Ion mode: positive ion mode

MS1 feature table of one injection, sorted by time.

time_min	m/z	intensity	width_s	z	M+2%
4.10	546.516	3.3e4	2	2	-
4.10	658.578	3.2e4	2	-	-
4.10	820.474	3.1e4	1	-	-
4.10	658.977	2.5e4	2	-	-
4.10	660.580	2.3e4	2	-	-
4.10	553.666	2.3e4	2	-	-
4.10	535.333	2.1e4	2	-	-
4.10	545.156	1.7e4	2	-	-
4.10	545.311	1.6e4	1	-	-
4.10	654.174	1.5e4	2	-	-
4.10	546.014	1.3e4	1	-	-
4.11	826.013	4.9e4	2	2	-
4.11	556.687	4.8e4	2	2	-
4.11	551.518	4.7e4	2	-	-
4.11	667.006	4.7e4	2	-	-
4.11	661.211	4.7e4	2	-	-
4.11	558.176	4.5e4	2	-	-
4.11	549.351	4.0e4	2	3	-
4.11	548.336	3.8e4	1	-	-
4.11	548.164	3.6e4	2	2	-
4.11	828.743	3.4e4	2	-	-
4.11	667.382	3.2e4	2	-	-
4.11	660.980	3.0e4	2	-	-
4.11	549.162	3.0e4	1	-	-
4.11	542.671	3.0e4	3	-	-
4.11	669.582	2.8e4	2	-	-
4.11	667.785	2.7e4	2	-	-
4.11	559.003	2.7e4	2	-	-
4.11	669.783	2.7e4	2	-	-
4.11	831.481	2.6e4	1	-	-
4.11	665.219	2.6e4	2	-	-
4.11	547.159	2.6e4	2	-	-
4.11	674.022	2.5e4	2	-	-
4.11	831.225	2.5e4	2	-	-
4.11	654.600	2.2e4	1	-	-
4.11	830.234	1.8e4	1	-	-
4.11	662.980	1.7e4	1	-	-
4.11	556.164	1.7e4	1	-	-
4.11	556.318	1.7e4	1	-	-
4.12	838.261	5.0e4	2	2	-
4.12	565.529	4.6e4	2	-	-
4.12	563.174	4.4e4	2	-	-
4.12	564.683	4.2e4	3	-	-
4.12	670.014	3.9e4	2	-	-
4.12	561.351	3.7e4	1	-	-
4.12	670.219	3.6e4	1	-	-
4.12	671.010	3.4e4	2	-	-
4.12	556.019	2.9e4	2	-	-
4.12	563.668	2.7e4	1	-	-
4.12	842.488	2.7e4	2	-	-
4.12	560.340	2.6e4	5	-	-
4.12	562.667	2.4e4	1	-	-
4.12	553.017	2.0e4	2	-	-
4.12	676.191	1.9e4	2	-	-
4.12	561.819	1.8e4	2	-	-
4.12	573.679	4.4e4	2	3	-
4.12	837.017	4.3e4	2	-	-
4.12	566.508	4.2e4	2	-	-
4.12	573.844	4.2e4	2	3	-
4.12	848.028	4.1e4	2	-	-
4.12	582.688	4.1e4	2	2	-
4.12	563.007	4.1e4	2	-	-
4.12	568.532	4.0e4	2	2	-
4.12	675.811	3.7e4	2	-	-
4.12	570.347	3.5e4	2	-	-
4.12	676.390	3.5e4	2	1	87
4.12	679.814	3.3e4	1	-	-
4.12	567.323	1.8e4	1	-	-
4.12	686.995	1.6e4	1	-	-
4.13	571.360	4.8e4	2	-	-
4.13	569.348	4.7e4	2	3	-
4.13	849.270	4.2e4	2	2	-
4.13	567.674	4.0e4	2	2	-
4.13	570.175	4.0e4	1	3	-
4.13	575.179	3.9e4	3	2	-
4.13	860.275	3.8e4	2	-	-
4.13	685.197	3.5e4	2	-	-
4.13	682.847	3.3e4	2	-	-
4.13	569.175	3.3e4	3	-	-
4.13	572.852	3.2e4	2	-	-
4.13	581.036	3.2e4	2	-	-
4.13	571.174	2.9e4	2	-	-
4.13	693.799	2.8e4	2	-	-
4.13	687.391	2.5e4	1	-	-
4.13	577.328	2.4e4	1	-	-
4.13	685.395	2.3e4	2	-	-
4.13	688.622	2.3e4	1	-	-
4.13	864.498	2.0e4	2	-	-
4.13	855.518	1.9e4	4	-	-
4.13	679.418	1.8e4	4	-	-
4.13	695.798	1.7e4	1	-	-
4.13	701.625	4.8e4	2	-	-
4.13	696.431	4.3e4	2	-	-
4.13	693.422	4.3e4	2	-	-
4.13	591.186	4.2e4	3	-	-
4.13	583.363	3.9e4	1	-	-
4.13	702.228	3.7e4	2	-	-
4.13	859.034	3.7e4	2	1	97
4.13	696.631	3.4e4	1	-	-
4.13	861.762	3.2e4	2	-	-
4.13	584.686	3.1e4	2	3	-
4.13	577.535	3.0e4	2	-	-
4.13	693.998	2.7e4	2	-	-
4.13	574.675	2.4e4	2	-	-
4.13	583.836	2.4e4	1	-	-
4.13	681.018	2.2e4	1	-	-
4.13	861.513	2.1e4	2	-	-
4.13	589.337	2.1e4	1	-	-
4.13	767.467	1.9e4	7	-	-
4.13	581.832	1.6e4	2	-	-
4.13	689.396	1.6e4	1	-	-
4.13	309.192	1.5e4	5	-	-
4.14	699.639	4.9e4	2	-	-
4.14	588.522	4.8e4	2	3	-
4.14	871.279	4.3e4	1	2	-
4.14	882.290	3.6e4	2	2	-
4.14	582.180	3.1e4	2	-	-
4.14	596.342	3.0e4	1	2	-
4.14	701.430	2.9e4	2	-	-
4.14	265.163	2.7e4	7	-	-
4.14	872.767	2.7e4	1	-	-
4.14	582.537	2.4e4	2	-	-
4.14	702.606	2.3e4	1	-	-
4.14	177.112	2.3e4	8	-	-
4.14	584.835	2.0e4	2	-	-
4.14	710.433	4.8e4	2	-	-
4.14	717.851	4.8e4	2	-	-
4.14	708.445	4.5e4	1	-	-
4.14	719.237	4.1e4	2	-	-
4.14	589.685	4.0e4	2	2	-
4.14	592.187	4.0e4	2	2	-
4.14	590.546	3.9e4	2	-	-
4.14	597.192	3.8e4	2	2	-
4.14	711.032	2.8e4	2	-	-
4.14	265.166	2.7e4	5	-	-
4.14	503.308	2.5e4	4	-	-
4.14	599.344	2.5e4	2	-	-
4.14	711.409	2.4e4	2	-	-
4.14	243.152	2.4e4	5	-	-
4.14	600.189	2.4e4	2	-	-
4.14	710.237	2.3e4	1	-	-
4.14	723.440	2.2e4	6	-	-
4.14	882.049	2.1e4	1	-	-
4.14	133.085	1.9e4	7	-	-
4.14	711.808	1.9e4	1	-	-
4.15	719.637	5.0e4	3	-	-
4.15	718.842	4.8e4	2	1	-
4.15	893.540	4.4e4	2	2	-
4.15	717.249	4.2e4	2	-	-
4.15	893.293	4.0e4	2	2	-
4.15	592.530	3.4e4	2	-	-
4.15	604.192	3.2e4	2	2	-
4.15	221.138	2.8e4	7	-	-
4.15	718.051	2.6e4	2	-	-
4.15	613.848	2.3e4	2	-	-
4.15	519.743	1.8e4	1	-	-
4.15	726.655	5.0e4	2	-	-
4.15	727.652	4.5e4	2	-	-
4.15	904.799	4.4e4	2	-	-
4.15	735.468	4.3e4	2	-	-
4.15	904.549	4.2e4	2	-	-
4.15	726.051	3.8e4	2	-	-
4.15	607.033	3.8e4	1	-	-
4.15	606.550	3.5e4	2	-	-
4.15	903.057	3.2e4	2	2	-
4.15	600.045	3.2e4	2	-	-
4.15	599.865	2.8e4	2	-	-
4.15	612.197	2.6e4	2	-	-
4.15	525.324	2.4e4	1	-	-
4.15	621.353	2.0e4	1	-	-
4.15	906.036	1.8e4	1	-	-
4.16	914.566	4.7e4	2	-	-
4.16	735.852	4.7e4	2	-	-
4.16	737.248	4.4e4	2	-	-
4.16	914.315	4.3e4	2	2	-
4.16	617.704	4.3e4	2	3	-
4.16	915.555	4.1e4	2	-	-
4.16	613.058	3.8e4	2	-	-
4.16	613.197	3.6e4	2	-	-
4.16	615.388	3.6e4	1	-	-
4.16	734.857	3.3e4	1	-	-
4.16	619.211	3.1e4	3	-	-
4.16	614.701	2.8e4	2	2	-
4.16	612.559	2.8e4	2	-	-
4.16	538.328	2.5e4	5	-	-
4.16	619.703	2.3e4	2	-	-
4.16	618.353	2.0e4	1	-	-
4.16	627.859	2.0e4	1	-	-
4.16	914.060	2.0e4	2	-	-
4.16	624.221	4.7e4	2	3	-
4.16	736.448	4.5e4	2	1	-
4.16	625.208	4.5e4	2	2	-
4.16	620.880	4.5e4	2	-	-
4.16	620.063	4.4e4	2	2	-
4.16	925.324	4.3e4	2	2	-
4.16	744.655	4.3e4	2	-	-
4.16	926.812	4.3e4	2	-	-
4.16	621.706	4.2e4	2	-	-
4.16	745.258	4.0e4	2	1	-
4.16	736.845	3.9e4	1	-	-
4.16	753.461	3.8e4	2	1	-
4.16	606.037	3.4e4	3	-	-
4.16	926.560	3.4e4	2	2	-
4.16	531.610	3.1e4	2	-	-
4.16	625.375	3.0e4	2	3	-
4.16	915.307	2.9e4	2	2	-
4.16	626.710	2.8e4	2	2	-
4.16	925.071	2.4e4	2	2	-
4.16	621.562	2.1e4	1	-	-
4.16	199.125	1.7e4	5	-	-
4.17	752.874	5.0e4	2	-	-
4.17	752.672	4.9e4	2	-	-
4.17	618.200	4.7e4	2	-	-
4.17	622.727	4.4e4	2	-	-
4.17	745.851	4.3e4	2	-	-
4.17	627.566	4.2e4	2	-	-
4.17	634.725	4.1e4	3	-	-
4.17	936.336	3.9e4	2	-	-
4.17	620.715	3.9e4	2	-	-
4.17	634.897	3.7e4	2	-	-
4.17	635.390	3.7e4	4	-	-
4.17	543.487	3.7e4	2	-	-
4.17	936.580	3.7e4	2	-	-
4.17	538.044	3.6e4	2	-	-
4.17	544.194	3.5e4	2	-	-
4.17	754.066	3.4e4	2	-	-
4.17	635.072	3.4e4	2	-	-
4.17	937.567	3.4e4	2	-	-
4.17	625.067	3.3e4	1	-	-
4.17	544.336	3.3e4	2	-	-
4.17	743.667	3.2e4	2	-	-
4.17	544.480	2.8e4	2	-	-
4.17	543.765	2.7e4	2	-	-
4.17	752.472	2.7e4	2	-	-
4.17	545.045	2.7e4	1	-	-
4.17	541.050	2.6e4	2	-	-
4.17	538.754	2.5e4	2	-	-
4.17	543.917	2.5e4	1	-	-
4.17	937.321	2.3e4	1	2	-
4.17	632.547	2.3e4	2	-	-
4.17	626.208	2.2e4	1	-	-
4.17	634.220	2.2e4	1	-	-
4.17	550.627	4.5e4	2	-	-
4.17	762.470	4.5e4	2	-	-
4.17	761.677	4.5e4	3	-	-
4.17	947.585	4.4e4	2	-	-
4.17	761.469	4.3e4	3	-	-
4.17	549.918	4.2e4	2	1	-
4.17	947.335	3.8e4	2	2	-
4.17	635.554	3.5e4	2	-	-
4.17	642.232	3.4e4	2	-	-
4.17	544.044	3.3e4	1	-	-
4.17	550.340	3.3e4	3	-	-
4.17	640.055	3.3e4	2	-	-
4.17	550.068	3.3e4	2	-	-
4.17	550.770	3.2e4	2	-	-
4.17	544.899	3.1e4	2	-	-
4.17	762.268	3.1e4	2	1	-
4.17	544.758	2.9e4	2	-	-
4.17	628.564	2.8e4	1	-	-
4.17	636.217	2.6e4	1	2	-
4.17	543.337	2.3e4	2	-	-
4.17	649.733	2.3e4	2	-	-
4.17	648.725	2.0e4	2	-	-
4.17	554.465	1.8e4	2	-	-
4.17	640.369	1.7e4	2	-	-
4.18	556.920	4.5e4	2	-	-
4.18	563.058	4.4e4	2	-	-
4.18	556.069	4.4e4	2	-	-
4.18	771.271	4.3e4	2	1	-
4.18	771.474	4.2e4	2	1	-
4.18	948.825	4.0e4	2	-	-
4.18	642.073	3.7e4	2	-	-
4.18	646.230	3.7e4	2	3	-
4.18	770.281	3.4e4	2	-	-
4.18	555.923	3.4e4	2	-	-
4.18	547.337	3.3e4	2	-	-
4.18	643.074	3.3e4	2	1	-
4.18	763.463	3.2e4	2	-	-
4.18	958.588	3.2e4	2	-	-
4.18	762.868	3.1e4	2	-	-
4.18	958.343	3.0e4	2	2	-
4.18	642.718	3.0e4	2	-	-
4.18	556.347	2.9e4	2	-	-
4.18	553.772	2.9e4	2	-	-
4.18	959.578	2.9e4	2	-	-
4.18	761.877	2.7e4	2	-	-
4.18	559.770	2.7e4	2	-	-
4.18	959.834	2.6e4	2	-	-
4.18	643.717	2.6e4	2	-	-
4.18	647.373	2.5e4	2	-	-
4.18	770.683	2.5e4	2	-	-
4.18	949.076	2.0e4	2	-	-
4.18	553.924	1.8e4	2	-	-
4.18	649.874	1.7e4	1	-	-
4.18	653.404	4.9e4	2	2	-
4.18	652.410	4.9e4	2	-	-
4.18	653.730	4.7e4	2	3	-
4.18	556.772	4.7e4	2	-	-
4.18	562.495	4.6e4	2	-	-
4.18	563.202	4.4e4	2	-	-
4.18	646.395	4.3e4	2	3	-
4.18	568.645	4.3e4	3	-	-
4.18	652.903	4.3e4	2	3	-
4.18	780.077	3.8e4	2	1	-
4.18	770.480	3.6e4	2	-	-
4.18	556.201	3.5e4	2	-	-
4.18	559.924	3.4e4	2	-	-
4.18	562.925	3.4e4	2	-	-
4.18	779.085	3.4e4	2	-	-
4.18	650.227	3.4e4	2	-	-
4.18	780.482	3.2e4	2	-	-
4.18	562.638	3.2e4	2	-	-
4.18	563.912	2.8e4	2	-	-
4.18	556.626	2.8e4	2	-	-
4.18	649.580	2.8e4	1	-	-
4.18	779.879	2.8e4	2	-	-
4.18	771.081	2.7e4	1	-	-
4.18	969.597	2.6e4	2	-	-
4.18	560.060	2.6e4	1	-	-
4.18	562.210	2.4e4	2	-	-
4.18	779.487	2.4e4	2	-	-
4.18	560.770	2.3e4	2	-	-
4.18	563.623	2.3e4	2	-	-
4.18	647.077	2.3e4	1	-	-
4.18	557.334	2.2e4	2	-	-
4.18	560.623	2.2e4	1	-	-
4.18	566.918	1.9e4	2	-	-
4.18	564.620	1.8e4	1	-	-
4.18	657.376	1.7e4	1	-	-
4.18	657.228	1.7e4	1	-	-
4.18	564.470	1.5e4	2	-	-
4.19	659.585	4.5e4	2	2	-
4.19	569.349	4.4e4	2	1	-
4.19	569.492	4.1e4	2	-	-
4.19	568.932	4.1e4	2	-	-
4.19	780.277	3.7e4	2	1	-
4.19	569.635	3.3e4	2	-	-
4.19	562.354	3.2e4	2	-	-
4.19	569.207	3.2e4	2	-	-
4.19	654.727	3.1e4	2	-	-
4.19	788.884	3.1e4	2	-	-
4.19	563.348	3.1e4	2	-	-
4.19	567.934	3.0e4	2	-	-
4.19	787.887	2.9e4	1	-	-
4.19	788.093	2.8e4	2	-	-
4.19	969.348	2.7e4	2	2	-
4.19	572.634	2.7e4	2	-	-
4.19	571.933	2.6e4	2	-	-
4.19	576.493	2.6e4	2	-	-
4.19	664.240	2.6e4	2	-	-
4.19	970.837	2.6e4	2	-	-
4.19	575.492	2.6e4	2	-	-
4.19	656.905	2.5e4	2	-	-
4.19	561.640	2.5e4	2	-	-
4.19	572.781	2.5e4	2	-	-
4.19	980.604	2.3e4	2	-	-
4.19	970.585	2.2e4	2	-	-
4.19	981.593	2.2e4	2	-	-
4.19	796.904	2.1e4	2	-	-
4.19	568.503	2.0e4	2	-	-
4.19	568.229	2.0e4	2	-	-
4.19	789.284	2.0e4	2	-	-
4.19	566.774	2.0e4	1	-	-
4.19	657.085	1.9e4	2	-	-
4.19	565.779	1.6e4	2	-	-
4.19	789.482	1.6e4	2	-	-
4.19	566.622	1.6e4	1	-	-
4.19	575.080	4.8e4	2	-	-
4.19	667.091	4.7e4	2	2	-
4.19	675.095	4.3e4	2	2	-
4.19	575.641	4.3e4	2	-	-
4.19	659.748	4.3e4	2	3	-
4.19	575.785	4.2e4	2	-	-
4.19	668.743	3.8e4	2	-	-
4.19	575.215	3.1e4	2	-	-
4.19	666.922	3.0e4	2	3	-
4.19	563.776	2.9e4	3	-	-
4.19	797.891	2.9e4	2	-	-
4.19	797.689	2.8e4	2	1	-
4.19	790.080	2.6e4	1	-	-
4.19	659.915	2.5e4	2	3	-
4.19	668.246	2.5e4	2	3	-
4.19	574.235	2.4e4	2	-	-
4.19	796.695	2.3e4	2	-	-
4.19	578.086	2.2e4	2	-	-
4.19	579.631	2.2e4	1	-	-
4.19	797.494	2.2e4	1	-	-
4.19	662.229	2.1e4	2	-	-
4.19	664.730	2.1e4	2	-	-
4.19	578.630	2.0e4	1	-	-
4.19	581.651	2.0e4	2	-	-
4.19	576.628	2.0e4	2	-	-
4.19	980.850	1.9e4	1	2	-
4.19	992.600	1.9e4	2	-	-
4.19	571.779	1.7e4	2	-	-
4.19	665.087	1.7e4	2	-	-
4.19	806.894	1.7e4	2	-	-
4.19	666.753	1.6e4	2	-	-
4.19	991.861	1.5e4	1	-	-
